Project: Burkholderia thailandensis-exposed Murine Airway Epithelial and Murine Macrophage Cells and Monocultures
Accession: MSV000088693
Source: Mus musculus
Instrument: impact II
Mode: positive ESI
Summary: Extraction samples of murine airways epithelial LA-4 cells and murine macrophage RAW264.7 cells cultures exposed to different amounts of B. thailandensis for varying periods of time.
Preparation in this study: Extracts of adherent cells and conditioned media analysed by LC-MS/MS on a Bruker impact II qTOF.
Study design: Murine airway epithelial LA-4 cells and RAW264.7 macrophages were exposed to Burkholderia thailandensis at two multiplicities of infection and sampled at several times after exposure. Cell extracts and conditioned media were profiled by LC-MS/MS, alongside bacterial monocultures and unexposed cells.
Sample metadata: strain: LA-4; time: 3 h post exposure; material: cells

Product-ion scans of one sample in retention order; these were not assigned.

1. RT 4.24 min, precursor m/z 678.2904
mz: 147.091, int: 100
mz: 359.100, int: 18
mz: 678.290, int: 48

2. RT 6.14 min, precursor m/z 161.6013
mz: 70.065, int: 5
mz: 87.026, int: 21
mz: 114.037, int: 100
mz: 160.042, int: 73

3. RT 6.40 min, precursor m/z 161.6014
mz: 70.065, int: 4
mz: 87.026, int: 21
mz: 114.036, int: 100
mz: 160.042, int: 67

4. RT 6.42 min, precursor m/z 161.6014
mz: 70.065, int: 6
mz: 87.026, int: 23
mz: 114.037, int: 100
mz: 160.042, int: 69

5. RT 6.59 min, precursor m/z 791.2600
mz: 160.043, int: 100
mz: 176.070, int: 8
mz: 217.064, int: 23
mz: 220.042, int: 9
mz: 335.106, int: 27
mz: 367.132, int: 24
mz: 425.138, int: 73

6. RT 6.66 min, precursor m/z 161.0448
mz: 87.026, int: 20
mz: 114.037, int: 100
mz: 161.046, int: 5

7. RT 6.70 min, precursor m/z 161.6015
mz: 70.065, int: 5
mz: 87.026, int: 24
mz: 114.037, int: 100
mz: 115.040, int: 6
mz: 160.042, int: 78

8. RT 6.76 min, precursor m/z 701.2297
mz: 90.055, int: 7
mz: 160.042, int: 69
mz: 176.070, int: 4
mz: 217.064, int: 23
mz: 220.042, int: 9
mz: 234.058, int: 6
mz: 335.105, int: 20
mz: 367.131, int: 100

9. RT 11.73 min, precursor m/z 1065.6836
mz: 104.107, int: 74
mz: 184.073, int: 91
mz: 478.329, int: 4
mz: 496.340, int: 75
mz: 570.355, int: 52
mz: 1065.688, int: 100

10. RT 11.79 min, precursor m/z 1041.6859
mz: 104.107, int: 81
mz: 184.073, int: 100
mz: 478.330, int: 5
mz: 496.340, int: 69
mz: 546.357, int: 56
mz: 1041.689, int: 99

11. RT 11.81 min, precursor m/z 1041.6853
mz: 104.106, int: 80
mz: 184.073, int: 100
mz: 496.340, int: 64
mz: 528.344, int: 4
mz: 546.356, int: 49
mz: 1039.667, int: 4
mz: 1041.686, int: 93

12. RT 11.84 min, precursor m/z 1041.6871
mz: 104.107, int: 65
mz: 184.073, int: 100
mz: 459.249, int: 5
mz: 496.340, int: 45
mz: 544.338, int: 5
mz: 546.355, int: 35
mz: 1039.667, int: 10
mz: 1041.687, int: 67

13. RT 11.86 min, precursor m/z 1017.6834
mz: 104.106, int: 16
mz: 184.073, int: 100
mz: 496.340, int: 19
mz: 522.356, int: 7
mz: 1017.688, int: 35

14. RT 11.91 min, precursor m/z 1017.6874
mz: 104.107, int: 18
mz: 184.073, int: 100
mz: 496.341, int: 16
mz: 522.355, int: 5
mz: 1017.688, int: 28

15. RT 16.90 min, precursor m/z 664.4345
mz: 71.085, int: 3
mz: 89.059, int: 22
mz: 133.086, int: 13
mz: 184.073, int: 24
mz: 664.437, int: 100

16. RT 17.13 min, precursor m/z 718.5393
mz: 95.085, int: 7
mz: 124.999, int: 4
mz: 184.073, int: 100
mz: 577.518, int: 21
mz: 718.541, int: 18

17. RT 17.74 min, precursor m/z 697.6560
mz: 86.096, int: 5
mz: 184.073, int: 100
mz: 360.323, int: 73

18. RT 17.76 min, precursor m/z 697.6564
mz: 184.073, int: 54
mz: 360.323, int: 100

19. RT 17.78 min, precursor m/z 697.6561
mz: 184.073, int: 55
mz: 360.323, int: 100

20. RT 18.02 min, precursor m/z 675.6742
mz: 83.085, int: 5
mz: 97.101, int: 6
mz: 125.000, int: 4
mz: 184.073, int: 100
mz: 185.076, int: 5
mz: 338.341, int: 78

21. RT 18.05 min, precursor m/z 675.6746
mz: 86.096, int: 5
mz: 184.073, int: 100
mz: 338.341, int: 32

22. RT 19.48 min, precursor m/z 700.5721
mz: 184.074, int: 100
mz: 264.269, int: 40
mz: 682.562, int: 9

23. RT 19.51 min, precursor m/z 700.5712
mz: 86.096, int: 5
mz: 184.073, int: 100
mz: 264.269, int: 24
mz: 682.565, int: 6

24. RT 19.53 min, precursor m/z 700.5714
mz: 184.073, int: 100
mz: 264.268, int: 22
mz: 682.561, int: 4

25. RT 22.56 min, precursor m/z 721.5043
mz: 86.096, int: 4
mz: 146.981, int: 12
mz: 495.264, int: 17
mz: 542.492, int: 8
mz: 663.454, int: 13
mz: 721.505, int: 100

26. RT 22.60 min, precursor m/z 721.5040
mz: 86.096, int: 5
mz: 146.982, int: 13
mz: 542.492, int: 9
mz: 721.505, int: 100

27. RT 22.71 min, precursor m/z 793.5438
mz: 86.096, int: 6
mz: 184.073, int: 100
mz: 542.492, int: 10
mz: 651.533, int: 5
mz: 725.555, int: 13
mz: 793.546, int: 13
